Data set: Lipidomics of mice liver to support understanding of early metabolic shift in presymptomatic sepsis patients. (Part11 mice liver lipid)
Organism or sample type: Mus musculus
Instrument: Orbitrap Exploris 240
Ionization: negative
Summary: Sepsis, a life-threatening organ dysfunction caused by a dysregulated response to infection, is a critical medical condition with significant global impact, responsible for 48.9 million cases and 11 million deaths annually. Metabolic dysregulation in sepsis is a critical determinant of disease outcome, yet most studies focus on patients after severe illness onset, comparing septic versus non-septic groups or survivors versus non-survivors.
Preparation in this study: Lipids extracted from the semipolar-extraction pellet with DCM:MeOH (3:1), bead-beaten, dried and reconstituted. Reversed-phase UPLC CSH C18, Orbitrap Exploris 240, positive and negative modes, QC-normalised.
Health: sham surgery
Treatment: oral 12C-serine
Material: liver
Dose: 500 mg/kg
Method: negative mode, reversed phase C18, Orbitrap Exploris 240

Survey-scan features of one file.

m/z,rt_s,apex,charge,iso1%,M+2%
219.845,32,8.2e5,-,-,-
298.943,34,7.7e6,1,5,4
311.002,38,1.3e6,1,16,10
223.028,38,8.3e5,-,-,-
281.010,39,3.4e6,-,-,-
357.008,39,1.9e6,1,17,8
385.021,42,1.8e6,1,25,13
223.028,45,7.6e6,-,-,-
383.982,45,3.3e6,1,23,12
239.060,45,3.2e6,-,-,-
532.038,45,3.0e6,1,44,33
202.079,45,1.7e6,1,12,-
321.982,45,1.7e6,1,31,10
503.084,45,1.5e6,-,-,-
405.011,45,1.4e6,1,26,11
224.027,45,1.1e6,1,8,-
225.008,45,9.1e5,-,-,-
225.025,45,9.1e5,-,-,-
504.085,45,8.3e5,-,-,-
355.028,45,3.5e7,1,20,10
373.953,46,3.9e6,1,20,38
399.035,46,8.1e5,1,19,-
431.026,46,7.4e5,-,-,-
363.924,47,1.0e6,1,25,74
401.034,49,6.7e6,1,22,9
373.039,49,9.9e5,1,16,16
317.101,51,9.8e5,1,15,-
429.047,53,1.7e7,1,31,15
447.972,53,2.3e6,1,32,52
458.001,53,1.2e6,1,31,17
437.943,53,1.1e6,1,33,81
415.032,55,3.6e6,1,28,14
223.028,58,8.8e5,-,-,-
612.330,59,1.6e7,1,36,8
742.288,59,1.0e6,1,31,8
680.318,59,9.4e5,1,36,9
588.330,62,1.3e7,1,33,6
524.278,62,1.2e7,1,31,6
493.242,62,9.6e5,1,27,-
654.236,62,7.4e5,1,30,-
656.318,62,7.3e5,1,37,-
718.288,62,7.3e5,1,36,-
505.045,63,3.7e6,1,38,19
435.082,63,9.2e5,-,-,-
389.076,63,1.7e6,1,22,21
503.066,64,2.5e7,1,38,19
564.330,64,1.9e7,1,30,7
532.019,64,4.2e6,1,34,23
521.991,64,3.0e6,1,41,49
202.079,64,1.9e6,1,9,-
553.048,64,1.1e6,1,51,32
632.318,64,1.0e6,1,32,-
694.288,64,1.0e6,1,33,-
373.045,64,8.3e5,1,26,20
828.112,64,8.2e5,1,55,54
582.002,64,7.3e5,1,51,36
511.962,64,7.2e5,1,36,76
500.278,64,8.3e6,1,28,5
489.014,64,1.2e6,1,45,22
476.278,66,1.9e6,1,26,6
590.346,70,1.9e6,1,31,6
489.050,75,1.2e6,1,39,18
566.346,79,2.8e6,1,30,-
533.059,80,1.9e6,1,31,28
493.242,80,1.1e6,1,29,6
373.045,80,8.3e5,1,30,22
540.330,80,2.3e7,1,28,6
206.973,80,5.5e6,1,5,2
503.066,80,2.8e6,1,35,24
210.950,80,2.0e6,-,-,-
256.955,80,1.8e6,-,-,-
608.318,80,1.3e6,1,30,7
670.288,80,1.2e6,1,30,8
221.025,80,7.7e5,1,7,-
563.033,82,1.8e6,1,38,29
452.278,84,6.6e6,1,22,3
566.346,84,3.6e6,1,31,6
606.038,84,2.4e6,1,53,31
202.079,84,2.2e6,1,14,-
627.067,84,1.8e6,1,50,30
573.390,84,1.5e6,1,24,-
577.085,85,4.3e7,1,47,29
223.028,85,4.7e6,-,-,-
239.060,85,4.5e6,-,-,-
596.009,85,4.0e6,1,46,58
585.981,85,2.3e6,1,45,85
993.202,85,1.9e6,1,80,85
373.045,85,1.7e6,1,23,16
976.151,85,1.7e6,1,87,72
621.092,85,8.3e5,1,55,30
1012.127,85,7.5e5,1,73,99
589.977,85,7.2e5,1,31,-
478.294,89,4.8e6,1,28,4
473.074,108,1.8e6,1,30,14
568.362,114,8.8e6,1,29,6
659.999,119,2.7e6,1,54,95
663.994,119,1.1e6,1,45,-
1141.239,119,2.5e6,1,110,-
701.086,119,1.6e6,1,63,51
1124.188,119,1.3e6,1,98,100
297.047,119,1.1e6,1,24,-
1161.164,119,1.0e6,1,106,80
625.104,119,8.0e5,1,40,30
203.087,119,7.3e5,-,-,-
1160.163,119,7.1e5,-,-,-
651.103,120,4.3e7,1,53,38
239.060,120,1.4e7,-,-,-
480.309,120,1.1e7,1,25,4
223.028,120,8.7e6,-,-,-
313.078,120,6.4e6,1,20,13
581.140,120,2.9e6,1,47,36
202.079,120,2.8e6,1,14,-
571.111,120,2.4e6,1,50,77
680.057,120,2.1e6,1,51,32
240.059,120,2.0e6,1,7,-
241.056,120,1.5e6,-,-,-
224.027,120,1.1e6,1,14,-
695.110,120,9.1e5,1,48,33
225.025,120,8.8e5,-,-,-
548.297,120,7.6e5,1,30,-
670.028,121,3.2e6,1,58,71
610.267,121,8.5e5,1,31,-
327.233,121,1.2e6,1,29,-
210.950,127,1.1e6,-,-,-
445.238,129,4.8e6,1,21,4
667.533,129,4.0e6,1,41,11
304.914,129,1.6e6,-,-,-
666.536,129,9.4e5,-,-,-
417.244,129,8.8e5,1,26,8
223.028,130,7.6e5,-,-,-
454.134,131,1.4e6,1,23,61
567.088,132,3.3e6,1,48,33
303.233,132,1.5e6,1,22,2
521.082,132,8.7e5,1,44,29
577.085,140,2.7e7,1,42,30
585.981,140,3.6e6,1,42,81
203.074,140,7.2e5,-,-,-
497.093,140,1.1e7,1,44,56
202.079,140,4.8e6,1,12,-
596.009,140,3.4e6,1,42,55
549.090,140,1.7e6,1,44,45
501.087,140,1.2e6,1,28,-
589.975,140,1.1e6,1,42,17
524.111,140,9.3e5,1,51,30
461.116,141,8.0e7,1,42,24
507.121,141,4.0e7,1,45,26
575.109,141,3.5e6,1,39,-
923.238,141,2.1e6,1,81,72
465.111,141,2.0e6,1,19,-
811.319,141,1.9e6,1,54,45
203.087,141,1.3e6,-,-,-
606.038,141,9.2e5,1,48,36
389.076,142,7.2e5,-,-,-
671.100,144,9.0e5,1,59,43
623.090,144,2.1e6,1,44,26
651.104,145,1.2e6,1,59,38
210.950,168,1.1e6,-,-,-
202.079,174,3.5e6,1,11,-
744.047,174,3.2e6,1,54,66
736.015,174,3.1e6,1,53,46
754.076,174,1.5e6,1,51,49
1311.201,174,1.0e6,1,62,43
203.087,174,9.5e5,-,-,-
699.124,174,7.4e5,1,48,45
725.122,175,3.4e7,1,60,45
313.078,175,3.0e7,1,23,13
655.159,175,1.4e7,1,59,45
645.130,175,5.3e6,1,54,64
239.060,175,4.7e6,-,-,-
297.047,175,2.4e6,-,-,-
223.028,175,2.3e6,-,-,-
387.097,175,2.2e6,1,33,22
775.105,175,1.4e6,1,50,51
1272.224,175,1.1e6,1,101,102
681.156,175,9.7e5,1,58,57
1289.277,175,2.2e6,1,119,-
1310.201,176,1.2e6,-,-,-
1308.203,176,7.9e5,1,112,-
734.018,177,2.7e6,1,59,-
595.101,180,1.1e6,1,56,44
206.973,186,2.5e6,-,-,-
473.270,188,3.0e6,1,25,5
723.595,189,4.4e6,1,46,12
722.598,189,1.0e6,-,-,-
457.226,189,7.6e5,1,38,7
581.140,190,1.7e6,1,50,34
641.107,190,1.5e6,1,54,38
482.166,190,1.4e6,1,26,59
665.136,193,1.2e6,1,50,32
725.123,194,1.4e6,1,59,35
681.096,194,1.2e6,1,58,39
647.109,194,9.5e5,1,56,-
521.082,194,1.8e6,1,51,35
581.140,194,1.4e6,1,38,28
445.084,195,1.8e7,1,39,26
651.103,195,1.8e7,1,55,39
571.111,195,2.9e6,1,49,70
535.134,195,1.7e6,1,48,34
202.079,195,1.3e6,1,12,-
663.994,195,7.3e5,1,42,18
